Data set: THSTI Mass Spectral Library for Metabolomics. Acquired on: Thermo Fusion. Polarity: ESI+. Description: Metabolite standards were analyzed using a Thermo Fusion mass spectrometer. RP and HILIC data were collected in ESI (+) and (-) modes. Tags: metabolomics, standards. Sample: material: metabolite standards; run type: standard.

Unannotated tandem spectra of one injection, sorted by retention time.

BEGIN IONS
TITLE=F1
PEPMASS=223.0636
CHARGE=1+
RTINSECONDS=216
209.013 100
149.024 59
132.048 55
101.905 54
51.029 53
170.837 49
169.125 46
END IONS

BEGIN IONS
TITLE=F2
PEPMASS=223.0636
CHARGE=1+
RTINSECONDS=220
209.013 100
217.001 61
189.934 60
75.066 54
168.182 50
173.198 48
END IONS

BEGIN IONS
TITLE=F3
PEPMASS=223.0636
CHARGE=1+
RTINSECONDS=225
209.013 100
107.143 59
69.941 45
190.091 44
130.131 44
93.085 43
87.020 43
126.026 43
50.036 42
195.893 41
END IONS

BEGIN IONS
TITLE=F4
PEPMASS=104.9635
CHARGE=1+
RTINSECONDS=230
91.058 100
95.050 24
95.017 6
86.993 6
103.055 5
90.948 5
95.047 4
60.007 4
END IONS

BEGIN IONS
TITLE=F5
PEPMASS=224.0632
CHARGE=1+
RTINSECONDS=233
145.066 100
209.013 97
85.978 71
55.005 70
120.944 66
62.091 65
END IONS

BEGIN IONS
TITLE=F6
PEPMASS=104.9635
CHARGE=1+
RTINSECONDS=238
91.058 100
95.050 18
86.993 13
81.001 5
95.017 4
79.021 4
90.948 4
68.054 4
93.038 4
END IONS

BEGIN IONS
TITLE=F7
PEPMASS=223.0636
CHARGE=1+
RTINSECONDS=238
209.013 100
50.003 53
97.959 48
91.916 48
149.024 47
END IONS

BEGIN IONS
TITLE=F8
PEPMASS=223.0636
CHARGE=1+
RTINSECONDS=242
209.013 100
149.025 73
85.917 61
53.965 58
58.947 58
161.975 58
118.943 57
132.127 57
END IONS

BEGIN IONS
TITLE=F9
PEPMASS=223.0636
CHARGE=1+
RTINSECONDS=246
209.013 100
91.059 80
154.842 71
75.111 68
END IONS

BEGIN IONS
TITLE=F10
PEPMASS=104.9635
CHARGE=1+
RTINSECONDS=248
91.058 100
96.996 24
95.016 20
81.001 15
93.037 11
95.050 11
103.055 6
90.948 4
54.957 3
END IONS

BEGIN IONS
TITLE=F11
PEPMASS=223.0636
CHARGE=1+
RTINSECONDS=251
209.013 100
117.032 73
140.989 73
201.894 65
120.101 64
122.144 63
204.970 60
END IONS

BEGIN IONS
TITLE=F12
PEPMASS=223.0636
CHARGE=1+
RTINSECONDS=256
209.013 100
183.205 85
153.901 82
207.035 79
59.021 69
END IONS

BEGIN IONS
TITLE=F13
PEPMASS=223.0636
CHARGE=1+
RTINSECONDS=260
173.524 100
209.013 19
89.037 14
92.351 14
173.127 14
199.305 13
70.654 13
215.433 13
74.772 13
100.295 13
END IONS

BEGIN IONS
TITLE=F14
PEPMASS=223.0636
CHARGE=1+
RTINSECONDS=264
173.520 100
78.230 26
115.467 23
57.276 21
151.372 20
193.677 20
66.875 20
113.673 19
121.986 19
84.150 19
END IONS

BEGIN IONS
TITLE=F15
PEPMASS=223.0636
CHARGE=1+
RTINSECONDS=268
173.523 100
209.013 9
71.635 6
154.079 5
190.989 5
169.530 5
86.254 5
177.591 5
90.578 5
52.575 4
END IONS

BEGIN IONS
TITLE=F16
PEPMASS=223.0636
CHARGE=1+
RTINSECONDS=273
173.524 100
209.014 19
187.642 16
109.512 15
58.146 14
92.375 14
81.002 14
148.299 14
129.570 13
147.392 13
END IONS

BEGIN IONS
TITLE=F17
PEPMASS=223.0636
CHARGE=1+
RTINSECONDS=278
209.013 100
109.045 78
186.131 72
70.946 69
END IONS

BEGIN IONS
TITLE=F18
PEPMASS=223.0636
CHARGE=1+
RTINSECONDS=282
209.013 100
79.013 75
145.066 74
65.946 64
END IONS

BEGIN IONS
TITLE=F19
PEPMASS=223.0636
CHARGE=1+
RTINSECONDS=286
173.522 100
209.012 11
117.071 10
138.638 10
55.382 10
70.123 10
184.674 9
113.198 9
90.163 9
85.512 9
END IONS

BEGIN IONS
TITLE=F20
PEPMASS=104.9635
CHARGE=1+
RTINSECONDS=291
91.058 100
95.017 18
96.996 16
81.001 14
95.050 11
93.037 5
73.058 3
65.911 3
END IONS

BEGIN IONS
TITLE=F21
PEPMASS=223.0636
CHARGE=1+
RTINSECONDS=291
164.990 100
123.924 85
87.036 84
67.026 83
END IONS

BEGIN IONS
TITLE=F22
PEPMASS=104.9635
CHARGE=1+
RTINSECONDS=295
91.058 100
95.016 20
96.996 18
81.001 14
93.037 10
95.050 9
90.949 4
101.016 3
80.911 3
56.902 3
END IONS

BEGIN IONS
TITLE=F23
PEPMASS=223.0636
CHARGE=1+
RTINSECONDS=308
173.524 100
207.261 11
91.743 10
54.587 9
106.291 8
151.729 8
76.932 8
END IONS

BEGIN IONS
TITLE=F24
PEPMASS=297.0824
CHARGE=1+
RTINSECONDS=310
283.033 100
267.001 34
71.925 16
124.876 14
174.920 13
END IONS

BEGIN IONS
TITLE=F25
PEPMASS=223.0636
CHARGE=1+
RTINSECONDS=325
209.013 100
145.066 96
105.039 95
73.037 78
146.163 74
END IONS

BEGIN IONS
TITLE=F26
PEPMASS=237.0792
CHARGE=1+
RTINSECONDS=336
223.065 100
237.081 31
209.874 17
116.143 17
186.062 17
175.982 16
181.119 16
END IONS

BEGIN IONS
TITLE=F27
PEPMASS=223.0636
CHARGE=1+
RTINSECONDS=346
209.013 100
54.939 90
125.048 76
70.889 70
END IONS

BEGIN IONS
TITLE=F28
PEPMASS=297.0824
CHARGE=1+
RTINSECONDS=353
283.033 100
52.008 22
91.059 22
173.014 21
76.993 20
117.927 19
77.053 17
71.007 16
END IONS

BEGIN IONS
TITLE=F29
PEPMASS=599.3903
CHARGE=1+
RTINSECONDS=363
102.092 100
216.123 27
123.118 14
202.109 13
298.204 13
385.272 7
216.113 5
599.394 3
128.108 3
159.066 3
END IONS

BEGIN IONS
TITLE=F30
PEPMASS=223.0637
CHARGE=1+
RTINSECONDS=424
173.523 100
127.447 7
109.945 7
145.066 7
82.219 6
63.424 6
89.406 6
55.982 6
145.610 6
110.746 5
END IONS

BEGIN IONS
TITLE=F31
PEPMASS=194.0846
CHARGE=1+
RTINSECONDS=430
135.044 100
88.022 44
132.048 30
107.050 21
106.033 19
154.969 14
73.906 13
145.809 12
60.932 12
63.893 11
END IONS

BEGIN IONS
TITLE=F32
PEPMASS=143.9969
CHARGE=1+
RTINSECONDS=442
84.960 100
117.071 94
127.055 57
END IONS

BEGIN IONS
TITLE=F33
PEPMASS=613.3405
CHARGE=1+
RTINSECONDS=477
613.341 100
105.093 2
202.108 2
147.976 2
100.043 2
327.713 2
248.864 2
118.839 2
174.937 2
END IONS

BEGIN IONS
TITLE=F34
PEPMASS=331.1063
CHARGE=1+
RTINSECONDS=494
229.075 100
247.086 22
211.064 13
243.090 6
145.050 5
202.107 5
123.117 5
199.066 4
84.082 3
230.080 3
END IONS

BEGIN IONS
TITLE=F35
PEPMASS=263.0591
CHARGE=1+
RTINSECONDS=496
84.960 100
181.019 29
163.008 26
193.019 21
128.063 19
119.050 12
174.901 9
143.087 9
192.912 9
102.971 8
END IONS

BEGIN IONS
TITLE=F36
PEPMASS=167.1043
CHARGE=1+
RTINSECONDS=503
84.960 100
104.948 12
107.002 9
102.971 4
90.948 4
106.964 4
88.991 3
106.005 3
121.017 3
122.959 2
END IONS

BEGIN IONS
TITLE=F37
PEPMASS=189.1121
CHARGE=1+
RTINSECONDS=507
84.960 100
173.518 44
173.528 27
119.279 8
89.404 7
73.443 6
173.722 6
71.110 6
53.410 5
END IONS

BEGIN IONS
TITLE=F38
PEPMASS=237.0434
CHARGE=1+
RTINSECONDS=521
223.028 100
209.048 34
208.054 25
226.064 24
223.065 22
131.050 21
132.054 20
237.045 19
227.060 19
222.069 7
END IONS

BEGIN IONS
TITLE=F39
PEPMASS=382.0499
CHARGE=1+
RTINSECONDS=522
131.049 100
250.044 16
175.992 14
203.987 9
194.003 8
103.054 8
223.028 6
278.039 5
221.998 3
202.107 2
END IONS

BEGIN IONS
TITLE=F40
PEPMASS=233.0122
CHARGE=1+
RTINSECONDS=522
223.028 100
131.050 32
84.961 28
103.055 10
205.019 7
102.971 7
71.979 6
89.095 6
58.046 6
99.936 5
END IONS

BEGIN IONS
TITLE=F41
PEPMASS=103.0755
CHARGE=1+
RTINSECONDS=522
95.049 100
103.076 11
100.928 5
END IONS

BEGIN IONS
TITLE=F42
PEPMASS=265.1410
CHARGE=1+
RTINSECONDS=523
223.028 100
241.038 27
237.044 24
131.049 22
205.017 7
224.031 6
255.054 6
84.960 4
103.054 4
102.970 3
END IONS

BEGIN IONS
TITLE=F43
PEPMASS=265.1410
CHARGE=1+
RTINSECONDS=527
223.028 100
131.049 39
241.039 25
237.044 23
84.960 7
205.018 6
188.843 4
196.164 3
163.940 3
101.992 3
END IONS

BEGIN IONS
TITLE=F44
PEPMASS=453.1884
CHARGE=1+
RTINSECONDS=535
453.189 100
202.109 12
145.051 5
90.977 4
331.223 3
119.978 3
210.859 3
343.056 3
251.848 3
334.040 3
END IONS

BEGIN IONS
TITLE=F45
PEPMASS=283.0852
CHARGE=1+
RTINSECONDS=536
134.097 100
163.113 47
84.960 23
114.962 20
278.774 11
128.884 10
61.944 9
END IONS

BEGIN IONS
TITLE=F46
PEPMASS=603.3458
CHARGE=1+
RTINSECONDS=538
268.152 100
283.152 97
528.773 11
377.148 9
243.272 9
477.001 9
70.944 9
245.041 8
529.865 8
355.747 8
END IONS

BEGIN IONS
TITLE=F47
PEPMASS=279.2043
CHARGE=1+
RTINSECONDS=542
149.024 100
84.960 30
219.057 26
279.207 14
158.929 12
201.047 7
117.070 5
80.949 4
232.930 4
204.935 4
END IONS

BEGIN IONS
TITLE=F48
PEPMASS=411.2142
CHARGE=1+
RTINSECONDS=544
202.109 100
84.081 54
123.118 42
145.051 36
402.149 26
258.114 26
223.831 24
346.127 23
288.806 22
303.251 22
END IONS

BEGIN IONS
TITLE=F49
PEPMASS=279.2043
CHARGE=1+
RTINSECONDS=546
149.023 100
219.057 29
84.960 14
158.929 10
201.048 5
80.949 5
186.924 4
204.935 3
205.048 3
54.006 3
END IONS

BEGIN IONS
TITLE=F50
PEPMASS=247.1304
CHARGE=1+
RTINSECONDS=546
84.960 100
158.929 91
176.940 68
97.107 15
182.076 15
108.967 14
END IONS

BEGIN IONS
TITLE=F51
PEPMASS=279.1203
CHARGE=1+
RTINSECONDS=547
149.023 100
219.057 33
84.960 21
158.929 6
201.047 6
176.940 5
80.949 4
232.930 4
159.146 3
89.125 3
END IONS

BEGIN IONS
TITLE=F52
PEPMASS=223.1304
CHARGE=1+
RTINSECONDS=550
149.023 100
105.034 10
121.029 3
143.040 3
95.050 3
96.892 2
148.124 2
105.030 2
END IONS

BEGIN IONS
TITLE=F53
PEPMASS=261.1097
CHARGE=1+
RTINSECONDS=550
215.086 100
243.081 23
205.101 22
233.096 17
216.089 6
203.086 6
218.073 5
204.094 4
190.078 3
206.105 2
END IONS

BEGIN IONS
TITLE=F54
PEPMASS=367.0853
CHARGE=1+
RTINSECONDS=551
146.997 100
291.070 65
223.028 59
309.080 52
255.070 30
237.061 27
128.987 23
353.073 19
335.062 18
161.014 18
END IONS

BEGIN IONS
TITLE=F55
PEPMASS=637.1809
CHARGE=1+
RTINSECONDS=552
341.076 100
193.024 72
342.081 6
347.982 3
557.001 2
454.469 2
289.306 2
527.488 2
450.432 2
609.812 2
END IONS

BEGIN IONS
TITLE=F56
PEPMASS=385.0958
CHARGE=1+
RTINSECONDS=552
202.109 100
371.083 90
123.118 73
84.081 72
133.018 66
145.050 62
255.070 62
223.030 59
353.072 57
335.061 56
END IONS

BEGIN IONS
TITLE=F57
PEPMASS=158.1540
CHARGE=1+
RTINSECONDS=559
84.960 100
102.092 25
102.970 11
158.155 7
111.969 1
92.950 1
85.005 1
END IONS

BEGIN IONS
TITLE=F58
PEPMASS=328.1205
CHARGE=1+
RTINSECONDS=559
282.117 100
224.075 93
300.128 85
202.108 81
172.007 66
286.188 63
215.940 57
84.082 54
84.092 54
222.058 52
END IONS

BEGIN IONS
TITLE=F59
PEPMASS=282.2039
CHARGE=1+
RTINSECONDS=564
134.098 100
211.137 17
253.112 15
250.179 15
241.154 12
124.039 12
62.050 11
53.016 11
END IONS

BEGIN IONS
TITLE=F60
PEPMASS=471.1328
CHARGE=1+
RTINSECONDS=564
143.002 100
185.012 65
124.991 48
98.976 36
161.013 33
259.067 13
277.076 12
425.131 11
251.061 9
203.024 9
END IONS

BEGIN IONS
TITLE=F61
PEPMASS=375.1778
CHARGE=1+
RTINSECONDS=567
302.186 100
293.186 50
292.202 41
209.129 33
275.176 12
358.249 8
210.112 7
218.129 6
219.113 6
126.055 4
END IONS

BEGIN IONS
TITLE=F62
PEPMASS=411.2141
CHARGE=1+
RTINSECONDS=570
411.215 100
202.109 24
123.118 18
104.886 13
315.850 12
294.031 11
103.873 11
END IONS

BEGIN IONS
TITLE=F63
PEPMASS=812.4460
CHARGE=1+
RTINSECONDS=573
398.242 100
437.195 11
294.304 6
511.849 5
315.214 5
765.676 5
126.914 5
172.793 5
148.180 5
184.859 5
END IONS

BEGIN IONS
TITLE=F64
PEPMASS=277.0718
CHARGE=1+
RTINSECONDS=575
235.170 100
179.107 38
219.140 6
147.045 3
197.829 2
58.894 1
157.883 1
256.773 1
END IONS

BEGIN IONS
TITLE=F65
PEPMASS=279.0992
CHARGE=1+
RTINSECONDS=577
219.057 100
149.024 99
201.046 31
84.960 16
80.948 13
158.929 12
204.935 7
232.929 7
176.940 5
91.055 5
END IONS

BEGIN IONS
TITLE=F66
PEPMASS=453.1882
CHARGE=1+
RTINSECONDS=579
453.192 100
202.108 8
135.082 7
376.768 6
320.051 6
95.118 5
228.212 5
234.179 5
276.281 5
107.086 5
END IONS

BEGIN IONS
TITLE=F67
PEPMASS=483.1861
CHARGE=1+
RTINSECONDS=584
215.040 100
119.086 59
349.113 20
233.051 15
129.003 12
171.014 11
147.014 10
169.036 10
157.035 10
216.042 7
END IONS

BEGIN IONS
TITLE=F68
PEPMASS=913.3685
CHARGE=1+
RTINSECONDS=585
499.165 100
453.159 90
471.169 86
185.012 54
259.064 34
277.075 29
365.091 25
143.002 19
251.059 14
233.049 12
END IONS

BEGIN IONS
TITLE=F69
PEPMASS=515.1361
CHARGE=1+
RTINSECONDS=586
207.010 100
119.086 73
225.021 61
249.021 54
251.037 38
261.021 37
291.032 30
263.037 30
200.985 27
335.058 24
END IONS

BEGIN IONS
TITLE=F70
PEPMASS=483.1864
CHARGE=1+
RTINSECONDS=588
215.040 100
119.086 60
171.015 16
129.004 15
233.052 14
349.117 13
157.036 7
147.015 7
169.035 6
202.109 6
END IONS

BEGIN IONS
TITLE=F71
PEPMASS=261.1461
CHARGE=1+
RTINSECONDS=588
261.148 100
84.960 34
180.225 29
172.907 26
182.973 26
END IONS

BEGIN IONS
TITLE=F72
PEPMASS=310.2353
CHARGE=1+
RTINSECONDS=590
84.960 100
105.034 23
209.118 17
278.211 12
226.260 9
210.061 9
129.121 9
60.964 9
END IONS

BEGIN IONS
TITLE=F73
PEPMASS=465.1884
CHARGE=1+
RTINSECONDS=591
465.189 100
90.977 20
202.109 3
119.086 3
393.255 2
68.928 2
84.082 2
132.125 2
135.081 2
197.233 2
END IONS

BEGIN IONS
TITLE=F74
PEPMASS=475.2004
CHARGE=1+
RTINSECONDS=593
372.210 100
396.209 96
418.216 84
414.220 77
373.205 75
419.211 73
415.221 63
411.185 55
397.210 54
429.198 47
END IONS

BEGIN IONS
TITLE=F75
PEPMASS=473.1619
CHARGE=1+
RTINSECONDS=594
371.207 100
417.213 90
395.207 76
413.218 67
385.146 40
399.202 38
343.176 33
381.191 22
403.157 15
361.187 12
END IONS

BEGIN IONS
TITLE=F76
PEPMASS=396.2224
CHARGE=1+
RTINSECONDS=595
396.223 100
202.109 5
123.118 5
119.086 4
145.050 4
188.790 3
117.954 3
104.003 3
240.056 3
104.966 3
END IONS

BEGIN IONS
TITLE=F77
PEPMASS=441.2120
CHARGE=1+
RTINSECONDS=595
90.978 100
202.109 48
140.139 26
62.000 22
84.072 21
241.756 21
203.131 21
210.907 21
178.134 19
END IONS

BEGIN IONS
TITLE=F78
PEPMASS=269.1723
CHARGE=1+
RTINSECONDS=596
107.050 100
209.881 27
84.067 26
218.241 25
99.008 25
69.907 22
END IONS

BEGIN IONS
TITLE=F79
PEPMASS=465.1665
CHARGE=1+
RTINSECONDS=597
465.165 100
90.977 29
202.109 3
123.118 3
435.753 3
81.070 3
289.065 3
290.781 3
169.894 2
END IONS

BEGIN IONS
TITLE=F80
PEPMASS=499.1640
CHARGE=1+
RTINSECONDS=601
251.059 100
158.964 88
90.977 81
185.012 72
337.096 63
319.086 62
453.159 62
143.002 58
98.976 55
233.051 47
END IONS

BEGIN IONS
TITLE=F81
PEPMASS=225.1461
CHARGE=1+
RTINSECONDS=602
105.034 100
105.071 33
95.050 8
131.151 6
198.197 5
141.070 4
86.093 4
END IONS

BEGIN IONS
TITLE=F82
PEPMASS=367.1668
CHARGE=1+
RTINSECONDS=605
90.977 100
309.116 68
84.081 58
102.092 46
267.941 46
291.106 45
97.065 44
168.044 39
END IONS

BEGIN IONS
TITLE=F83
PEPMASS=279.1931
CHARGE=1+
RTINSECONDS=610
149.023 100
219.057 71
84.960 29
201.048 19
176.940 19
158.929 16
80.949 13
204.935 13
186.924 7
232.929 6
END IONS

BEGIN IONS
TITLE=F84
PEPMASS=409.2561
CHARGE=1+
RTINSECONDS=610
409.257 100
90.977 12
202.109 9
84.081 7
123.118 7
307.884 6
362.275 6
199.895 6
328.111 5
82.015 5
END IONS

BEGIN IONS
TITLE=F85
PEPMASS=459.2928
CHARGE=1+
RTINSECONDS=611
297.131 100
329.157 42
119.087 7
161.134 7
298.137 6
162.137 6
133.102 5
269.137 3
145.051 2
134.105 2
END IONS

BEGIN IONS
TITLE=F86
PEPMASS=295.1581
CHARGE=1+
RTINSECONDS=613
90.977 100
192.912 83
84.960 42
174.901 34
81.070 24
295.160 23
226.894 22
269.705 19
100.965 18
80.949 18
END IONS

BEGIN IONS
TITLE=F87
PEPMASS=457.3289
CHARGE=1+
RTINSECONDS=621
457.328 100
319.195 41
337.206 28
256.266 12
228.234 11
284.297 5
200.202 5
202.109 4
109.102 4
320.198 3
END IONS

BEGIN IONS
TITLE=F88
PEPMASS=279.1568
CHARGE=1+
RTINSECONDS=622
149.024 100
219.057 24
84.960 9
158.928 8
201.048 6
176.940 5
80.949 5
204.934 4
232.930 4
186.924 2
END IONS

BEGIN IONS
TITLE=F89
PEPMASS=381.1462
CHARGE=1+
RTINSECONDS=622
202.108 100
123.118 93
145.051 89
247.076 60
146.913 48
50.022 46
104.096 45
END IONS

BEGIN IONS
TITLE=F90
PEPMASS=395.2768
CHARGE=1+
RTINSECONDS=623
395.277 100
202.109 12
123.118 7
145.050 5
81.070 4
87.019 4
50.936 3
185.129 3
82.974 3
84.081 3
END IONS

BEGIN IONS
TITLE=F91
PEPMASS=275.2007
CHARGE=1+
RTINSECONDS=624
191.145 100
111.082 37
123.082 28
135.082 25
95.086 10
181.123 6
149.098 6
101.058 6
88.916 6
END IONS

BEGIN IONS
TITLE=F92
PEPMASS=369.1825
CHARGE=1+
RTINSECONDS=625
102.092 100
123.118 80
90.977 72
88.076 63
121.102 63
229.772 62
354.727 52
END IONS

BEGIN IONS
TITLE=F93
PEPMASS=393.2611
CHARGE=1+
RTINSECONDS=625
393.261 100
202.108 3
145.050 2
123.118 2
95.086 2
322.253 2
253.238 2
150.196 2
104.072 2
END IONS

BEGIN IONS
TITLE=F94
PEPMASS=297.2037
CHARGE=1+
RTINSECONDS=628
91.055 100
205.101 20
193.101 13
115.054 9
129.071 5
178.078 5
181.101 4
167.086 4
219.119 3
204.095 3
END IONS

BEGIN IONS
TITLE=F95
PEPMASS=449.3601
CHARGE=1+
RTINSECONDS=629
449.361 100
309.203 30
90.977 16
123.117 6
202.109 5
255.207 4
84.082 4
302.692 4
278.190 4
195.146 4
END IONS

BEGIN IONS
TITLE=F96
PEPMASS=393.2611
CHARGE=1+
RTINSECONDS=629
393.262 100
219.176 13
123.118 7
305.122 6
202.109 6
347.132 6
232.930 5
236.164 4
289.090 4
145.051 4
END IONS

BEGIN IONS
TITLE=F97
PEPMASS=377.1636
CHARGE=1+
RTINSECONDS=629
307.158 100
377.164 91
295.158 45
293.142 41
84.960 30
349.169 30
325.171 16
277.150 14
289.150 12
367.181 7
END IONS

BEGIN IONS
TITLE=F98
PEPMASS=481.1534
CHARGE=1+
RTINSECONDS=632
119.086 100
347.081 26
84.961 18
251.061 8
481.157 8
287.061 7
237.045 7
110.976 5
90.977 5
143.002 5
END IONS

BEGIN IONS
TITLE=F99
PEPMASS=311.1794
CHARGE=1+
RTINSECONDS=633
105.070 100
91.055 33
205.102 13
193.103 7
219.119 4
167.087 4
115.055 4
129.071 4
106.074 2
85.065 2
END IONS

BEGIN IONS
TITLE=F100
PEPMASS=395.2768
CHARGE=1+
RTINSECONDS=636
395.277 100
202.108 6
81.071 3
145.051 3
84.081 2
123.118 2
220.214 2
392.139 2
83.014 2
102.064 2
END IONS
